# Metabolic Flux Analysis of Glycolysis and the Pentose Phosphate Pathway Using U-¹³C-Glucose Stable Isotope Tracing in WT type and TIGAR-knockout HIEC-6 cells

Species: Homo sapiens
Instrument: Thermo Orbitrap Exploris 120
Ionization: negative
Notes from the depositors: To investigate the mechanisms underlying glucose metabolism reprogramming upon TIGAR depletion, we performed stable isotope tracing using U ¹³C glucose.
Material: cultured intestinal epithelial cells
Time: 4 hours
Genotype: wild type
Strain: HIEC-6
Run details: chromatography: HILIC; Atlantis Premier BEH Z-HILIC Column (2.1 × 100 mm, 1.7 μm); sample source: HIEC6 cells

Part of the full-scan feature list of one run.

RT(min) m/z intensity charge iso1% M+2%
4.04 1002.0488 8.5e6 2 62 -
4.04 88.5607 4.5e6 - - -
4.05 141.0169 4.0e8 - - -
4.05 305.0231 3.5e8 1 9 2
4.05 469.0291 2.6e8 1 14 3
4.05 715.0383 2.3e8 1 21 6
4.05 879.0443 5.2e7 1 24 -
4.05 79.4492 1.1e7 - - -
4.05 1014.0293 2.6e6 - - -
4.06 553.0371 1.1e7 - - -
4.06 920.0457 3.6e6 - - -
4.06 79.5607 2.3e6 - - -
4.06 70.4491 2.4e6 - - -
4.06 389.0304 8.9e6 - - -
4.06 124.0074 7.2e6 - - -
4.06 616.0255 2.4e6 - - -
4.07 206.0104 2.5e6 - - -
4.07 920.5474 2.2e6 - - -
4.07 534.0228 1.8e6 - - -
4.07 580.0588 2.9e6 - - -
4.07 1044.0536 2.3e6 - - -
4.07 97.6723 2.2e6 - - -
4.08 223.0200 1.5e8 1 8 1
4.08 662.0618 3.0e6 - - -
4.08 387.0131 2.4e6 - - -
4.08 305.0124 2.3e6 - - -
4.08 744.0649 2.3e6 1 30 -
4.08 334.0498 2.1e6 - - -
4.08 554.0402 2.0e6 - - -
4.08 141.0169 3.9e8 - - -
4.08 88.0404 3.0e6 - - -
4.08 170.0435 2.7e6 - - -
4.08 498.0556 2.3e6 - - -
4.08 718.0463 2.1e6 - - -
4.09 416.0528 2.2e6 - - -
4.10 305.0123 2.6e6 - - -
4.10 636.0431 2.2e6 - - -
4.10 469.0116 1.9e6 - - -
4.10 116.9725 2.5e6 - - -
4.10 223.0200 1.4e8 - - -
4.10 142.0203 1.8e7 - - -
4.12 141.0169 3.8e8 1 0 1
4.12 973.0279 1.7e6 - - -
4.13 118.0510 1.2e7 1 5 -
4.13 200.0540 1.0e7 1 11 -
4.13 528.0662 5.0e6 1 17 -
4.13 305.0337 2.1e6 - - -
4.13 387.0428 2.0e6 - - -
4.13 74.0247 1.9e6 - - -
4.14 446.0632 4.9e6 1 20 -
4.14 282.0571 2.1e6 - - -
4.14 692.0724 4.0e6 1 24 -
4.15 610.0692 4.6e6 1 19 -
4.15 364.0602 4.4e6 - - -
4.15 774.0753 2.9e6 - - -
4.15 200.0540 1.0e7 - - -
4.16 141.0170 3.7e8 - - -
4.16 224.0233 8.6e6 - - -
4.16 985.0083 3.5e6 - - -
4.16 223.0163 2.3e6 - - -
4.18 141.0169 3.6e8 - - -
4.18 305.0346 1.9e6 - - -
4.19 305.0119 1.7e6 - - -
4.20 821.0027 3.5e6 - - -
4.21 70.3376 6.8e6 - - -
4.21 574.9936 2.2e6 - - -
4.23 141.0169 3.2e8 - - -
4.23 656.9964 3.0e6 - - -
4.23 118.0510 5.3e6 - - -
4.23 903.0056 4.1e6 - - -
4.24 738.9995 3.4e6 - - -
4.24 399.9797 2.3e6 - - -
4.25 143.0216 2.1e6 - - -
4.25 480.9850 2.0e6 - - -
4.26 118.0510 3.7e6 1 6 -
4.27 142.0203 9.5e6 - - -
4.28 317.9767 1.8e6 - - -
4.28 143.0216 1.8e6 - - -
4.29 202.0788 2.9e6 - - -
4.30 341.1088 6.8e6 1 11 3
4.30 423.1120 1.8e6 1 20 -
4.32 141.0169 1.4e8 - - -
4.32 164.0387 1.7e6 - - -
4.38 246.0417 3.1e6 1 9 5
4.38 142.0203 3.7e6 - - -
4.39 141.0169 7.5e7 1 4 1
4.39 164.0387 3.3e6 - - -
4.40 235.9736 6.5e6 - - -
4.40 234.9758 3.8e6 - - -
4.40 118.0510 1.9e6 - - -
4.43 142.0205 2.2e6 - - -
4.47 116.9286 3.1e6 - - -
4.47 74.0247 9.9e6 1 3 -
4.47 156.0278 2.3e6 1 5 -
4.47 118.0510 1.9e6 - - -
4.48 127.0513 8.5e6 - - -
4.48 242.0759 6.7e6 1 7 -
4.49 286.1021 4.3e6 1 10 -
4.49 245.0432 2.4e6 1 7 -
4.49 230.0395 9.6e6 1 6 2
4.49 158.9391 2.6e6 - - -
4.49 253.0864 1.8e6 1 8 5
4.50 145.0618 1.2e8 - - -
4.50 127.0513 2.8e7 1 8 1
4.50 227.0650 6.1e6 1 9 -
4.50 313.1130 9.2e7 - - -
4.51 167.0437 1.9e6 1 8 -
4.51 145.0619 1.4e8 - - -
4.52 314.1162 1.1e7 - - -
4.52 128.0353 8.4e6 1 6 1
4.52 481.1640 2.4e6 1 14 5
4.52 127.0513 3.2e7 - - -
4.52 109.0408 5.3e6 - - -
4.52 202.0788 1.8e6 - - -
4.52 146.0652 8.2e6 1 12 1
4.53 167.0438 1.9e6 - - -
4.56 116.9286 1.4e7 - - -
4.57 141.0170 1.9e7 - - -
4.57 194.9059 7.0e6 - - -
4.57 305.0231 2.2e6 - - -
4.58 116.9286 1.3e7 - - -
4.59 141.0170 1.8e7 - - -
4.60 118.0510 2.3e6 - - -
4.60 74.0247 1.9e6 - - -
4.61 118.0510 3.3e6 1 5 -
4.61 127.0513 4.2e6 - - -
4.62 242.0799 4.2e7 1 8 1
4.62 316.1167 1.2e7 1 10 2
4.62 154.0622 2.3e6 1 7 -
4.62 154.0622 2.1e6 1 8 -
4.63 104.0353 1.1e7 - - -
4.63 74.0247 5.0e6 - - -
4.63 378.1518 2.3e6 1 18 2
4.64 104.0353 1.7e7 - - -
4.64 158.9391 4.2e6 - - -
4.64 272.0864 3.3e6 1 9 -
4.65 104.0353 2.7e7 1 4 1
4.66 231.0598 2.3e7 1 7 1
4.66 160.9355 1.8e6 - - -
4.66 104.0353 2.7e7 1 4 1
4.66 116.9286 1.3e7 - - -
4.66 74.0247 8.6e6 1 2 -
4.66 186.0384 2.3e6 - - -
4.67 189.0129 3.6e6 1 4 1
4.69 116.9286 1.6e7 - - -
4.69 141.0169 1.1e7 1 0 -
4.71 195.9058 2.1e6 1 10 3
4.71 116.9286 1.7e7 - - -
4.71 194.9058 1.3e7 - - -
4.71 141.0169 1.2e7 - - -
4.71 117.9287 1.9e6 - - -
4.72 116.9286 1.5e7 - - -
4.73 179.0561 2.4e6 1 7 -
4.75 154.0986 3.8e6 - - -
4.75 301.0766 3.6e6 - - -
4.75 172.1092 2.4e6 1 9 -
4.76 216.0989 1.4e8 1 9 1
4.76 455.1872 9.0e6 1 17 3
4.76 298.1021 2.8e6 1 14 -
4.76 198.0884 1.6e7 1 9 -
4.76 316.0242 1.0e7 1 4 3
4.76 154.0986 3.4e6 1 9 -
4.77 378.1518 7.9e6 1 16 3
4.77 384.1719 4.1e6 1 9 2
4.78 116.9286 1.2e7 - - -
4.80 116.9286 1.5e7 - - -
4.81 194.9058 1.4e7 1 0 -
4.84 116.9286 1.6e7 - - -
4.84 253.0864 3.0e6 1 10 6
4.85 194.9058 1.7e7 1 0 2
4.85 116.9286 1.6e7 - - -
4.85 141.0169 8.8e6 - - -
4.87 195.9058 2.8e6 - - -
4.88 134.8948 2.3e6 - - -
4.92 116.9286 1.3e7 - - -
4.94 141.0169 7.5e6 - - -
4.95 116.9286 1.2e7 - - -
5.01 234.9758 3.5e6 - - -
5.03 116.9286 1.2e7 - - -
5.05 214.0486 3.0e7 1 0 1
5.05 215.0520 1.7e6 1 2 -
5.06 313.9739 2.2e6 1 10 3
5.08 116.9286 1.3e7 - - -
5.08 134.8947 4.5e6 - - -
5.09 201.0255 1.9e6 - - -
5.11 116.9286 1.1e7 - - -
5.14 116.9286 1.2e7 - - -
5.14 141.0170 5.5e6 - - -
5.17 116.9286 1.1e7 - - -
5.17 201.0255 2.2e6 - - -
5.18 195.9058 2.2e6 - - -
5.20 116.9286 1.1e7 - - -
5.22 201.0255 2.2e6 1 14 -
5.23 116.9286 1.1e7 - - -
5.24 195.9058 2.3e6 - - -
5.27 134.8947 4.9e6 - - -
5.30 540.0539 4.3e6 1 16 5
5.30 662.1020 1.8e6 1 23 6
5.30 158.9391 1.7e6 - - -
5.32 100.9336 1.8e7 - - -
5.32 102.0560 9.0e6 1 5 -
5.32 148.0525 8.2e6 1 12 5
5.32 101.9338 2.1e6 - - -
5.33 102.9493 2.2e6 - - -
5.33 146.0459 7.4e7 1 7 22
5.33 183.9707 2.9e7 1 0 23
5.33 100.9336 2.1e7 - - -
5.33 128.0353 2.0e7 1 7 21
5.33 102.0561 1.2e7 - - -
5.33 245.9711 1.1e7 1 7 22
5.33 165.9602 7.8e6 1 7 21
5.33 315.0811 5.3e6 1 18 2
5.33 227.9606 4.0e6 1 7 23
5.33 115.9207 3.5e6 - - -
5.33 184.9709 3.3e6 1 16 14
5.33 150.0593 2.9e6 - - -
5.33 103.0594 2.7e6 - - -
5.33 101.9338 2.4e6 1 6 -
5.33 184.9740 2.3e6 1 22 20
5.33 99.9258 2.3e6 1 5 4
5.33 317.0877 2.3e6 1 28 29
5.33 158.9391 2.1e6 1 3 -
5.33 139.9809 2.1e6 - - -
5.34 134.8949 4.6e6 - - -
5.34 168.0278 2.2e6 1 9 -
5.34 337.0630 2.0e6 1 18 6
5.34 273.0381 2.5e6 1 7 -
5.35 136.8917 2.0e6 - - -
5.35 134.8947 6.0e6 - - -
5.36 132.0303 2.3e6 1 7 -
5.36 216.8538 2.5e6 - - -
5.39 194.9058 2.1e7 1 0 2
5.39 195.9058 3.5e6 1 9 -
5.39 136.8917 1.7e6 - - -
5.40 116.9286 1.3e7 - - -
5.43 134.8948 4.9e6 - - -
5.44 141.0170 3.5e6 - - -
5.44 136.8917 1.8e6 - - -
5.45 134.8947 5.6e6 - - -
5.48 136.8917 1.8e6 - - -
5.49 116.9286 1.3e7 - - -
5.50 116.9286 1.2e7 - - -
5.50 174.0408 3.2e6 1 6 10
5.50 136.8917 1.8e6 - - -
5.54 117.0193 3.9e6 1 6 9
5.54 73.0295 2.3e6 1 8 6
5.55 117.0195 2.0e6 - - -
5.56 196.8948 2.0e6 - - -
5.57 606.0743 3.2e7 1 18 6
5.57 612.0943 1.0e7 1 15 -
5.57 216.8538 9.9e6 - - -
5.57 271.9261 8.9e6 1 11 3
5.57 614.1009 3.9e6 1 12 6
5.57 628.0562 3.7e6 1 21 6
5.57 217.8539 2.3e6 1 8 4
5.57 134.8947 7.4e6 - - -
5.57 158.9391 2.4e6 1 3 3
5.57 136.8917 2.4e6 - - -
5.59 116.9286 1.2e7 - - -
5.59 194.9058 1.8e7 1 0 -
5.61 116.9286 1.1e7 - - -
5.61 141.0170 3.0e6 - - -
5.62 136.8917 1.8e6 - - -
5.63 134.8948 5.5e6 - - -
5.63 195.9058 3.0e6 - - -
5.64 136.8917 1.8e6 - - -
5.65 216.8538 1.5e7 - - -
5.65 217.8539 3.3e6 - - -
5.66 178.8843 1.5e7 - - -
5.66 197.8950 1.4e7 1 15 -
5.66 198.8932 3.7e6 - - -
5.66 236.9027 2.8e6 - - -
5.66 447.8179 1.9e6 - - -
5.67 158.9254 3.1e7 - - -
5.67 292.9235 4.4e6 - - -
5.67 198.9179 4.2e6 - - -
5.68 96.9696 2.4e8 1 0 1
5.68 176.9359 1.7e8 1 0 2
5.68 78.9590 1.4e8 1 0 1
5.68 194.9465 5.4e7 1 1 2
5.68 203.0866 3.9e6 - - -
5.69 216.9285 6.4e6 - - -
5.69 314.9054 4.8e6 - - -
5.69 201.0710 2.1e6 - - -
5.69 390.9003 2.0e6 - - -
5.69 202.0788 5.3e6 - - -
5.69 96.9696 2.5e8 - - -
5.69 436.8279 1.9e6 - - -
5.70 78.9590 1.1e8 - - -
5.70 414.8460 2.1e7 1 6 4
5.70 178.8843 1.2e7 - - -
5.70 316.8691 2.5e6 - - -
5.70 276.8612 2.4e6 - - -
5.70 512.8228 3.3e6 1 7 -
5.71 78.9590 1.0e8 - - -
5.71 198.8932 3.7e6 - - -
5.71 334.8797 3.4e6 - - -
5.72 96.9696 1.8e8 - - -
5.72 278.9497 3.0e6 - - -
5.73 236.9027 3.5e6 - - -
5.73 179.8844 1.9e6 - - -
5.73 196.8948 1.3e8 1 0 1
5.73 178.8843 1.6e7 - - -
5.73 194.9005 6.8e6 - - -
5.74 197.8950 1.5e7 1 12 2
5.75 198.8932 3.5e6 1 8 -
5.76 78.9591 4.6e7 - - -
5.77 78.9590 3.2e7 - - -
5.78 78.9591 2.6e7 - - -
5.79 78.9590 2.0e7 - - -
5.79 116.9285 2.2e6 - - -
5.79 134.8947 2.2e6 - - -
5.79 216.8538 7.4e6 - - -
5.79 565.0479 3.9e6 1 15 5
5.79 402.9950 3.3e6 1 8 -
5.80 571.0679 2.6e7 1 11 4
5.80 294.8258 2.6e6 1 13 -
5.81 296.8202 2.5e7 1 23 6
5.81 96.9696 2.4e7 - - -
5.81 78.9590 1.5e7 - - -
5.81 278.8096 3.8e6 1 24 7
5.82 216.8538 1.0e7 - - -
5.82 217.8539 2.5e6 - - -
5.82 96.9696 1.6e7 - - -
5.83 210.0078 2.0e6 1 7 4
5.83 364.9678 2.0e6 1 11 4
5.84 78.9591 1.1e7 - - -
5.85 78.9590 1.6e7 - - -
5.87 216.8538 1.7e7 - - -
5.87 274.8723 1.7e6 - - -
5.87 259.0233 7.1e6 1 4 4
5.89 216.8538 1.7e7 - - -
5.89 214.8594 1.9e6 - - -
5.89 78.9590 5.3e6 - - -
5.90 96.9696 5.8e6 - - -
5.92 216.8538 1.7e7 - - -
5.93 116.9286 7.0e6 - - -
5.93 96.9697 4.6e6 - - -
5.94 294.8311 5.9e6 1 30 7
5.95 216.8538 1.7e7 - - -
5.95 116.9286 7.8e6 - - -
5.97 134.8948 4.6e6 - - -
5.97 96.9696 3.7e6 - - -
5.98 116.9286 8.9e6 - - -
5.99 195.9058 2.6e6 - - -
6.01 194.9058 1.8e7 - - -
6.01 216.8538 1.5e7 - - -
6.01 272.8832 3.4e6 - - -
6.02 96.9696 2.8e6 - - -
6.05 235.9737 3.9e6 - - -
6.05 234.9758 2.6e6 - - -
6.06 194.9058 2.3e7 1 0 -
6.06 116.9286 1.3e7 - - -
6.08 195.9058 3.8e6 - - -
6.10 96.9696 2.3e6 - - -
6.10 194.9058 2.3e7 - - -
6.12 96.9601 5.0e6 - - -
6.13 216.8537 2.6e7 - - -
6.13 214.8593 2.6e6 - - -
6.13 78.9590 1.8e6 - - -
6.13 134.8947 7.9e6 - - -
6.13 196.8948 5.9e6 - - -
6.13 136.8917 2.7e6 - - -
6.14 96.9601 2.4e7 - - -
6.14 116.9286 1.2e7 - - -
6.14 259.8394 1.5e7 - - -
6.14 196.8854 1.2e7 1 0 5
6.14 296.8202 5.5e6 1 24 7
6.14 194.9274 5.0e6 - - -
6.14 260.8395 1.9e6 1 14 6
6.15 179.8826 5.9e6 - - -
6.15 316.7791 2.0e6 1 33 12
6.15 294.8311 1.2e7 1 29 7
6.15 216.8538 2.7e7 - - -
6.15 217.8539 6.2e6 - - -
6.16 214.8593 2.9e6 - - -
6.17 116.9286 1.3e7 - - -
6.17 134.8948 6.3e6 - - -
6.18 116.9286 1.3e7 - - -
6.20 194.9058 2.3e7 1 0 -
6.20 195.9058 3.9e6 - - -
6.20 272.8832 3.3e6 - - -
6.22 136.8917 2.1e6 - - -
6.23 134.8948 5.6e6 - - -
6.26 116.9286 9.6e6 - - -
6.28 78.9590 2.0e6 - - -
6.28 196.8949 8.8e6 - - -
6.29 505.9884 1.3e7 1 11 3
6.29 562.9060 5.0e6 1 20 -
6.29 561.9082 2.6e6 - - -
6.29 587.9790 1.9e6 1 25 14
6.29 425.0807 2.6e6 1 15 11
6.31 216.8538 2.0e7 - - -
6.31 338.0664 2.1e6 1 10 10
6.35 116.9286 1.0e7 - - -
6.36 136.8917 2.0e6 - - -
6.39 354.0612 9.5e6 1 12 10
6.40 116.9285 1.1e7 - - -
6.40 136.8917 2.0e6 - - -
6.43 116.9286 1.2e7 - - -
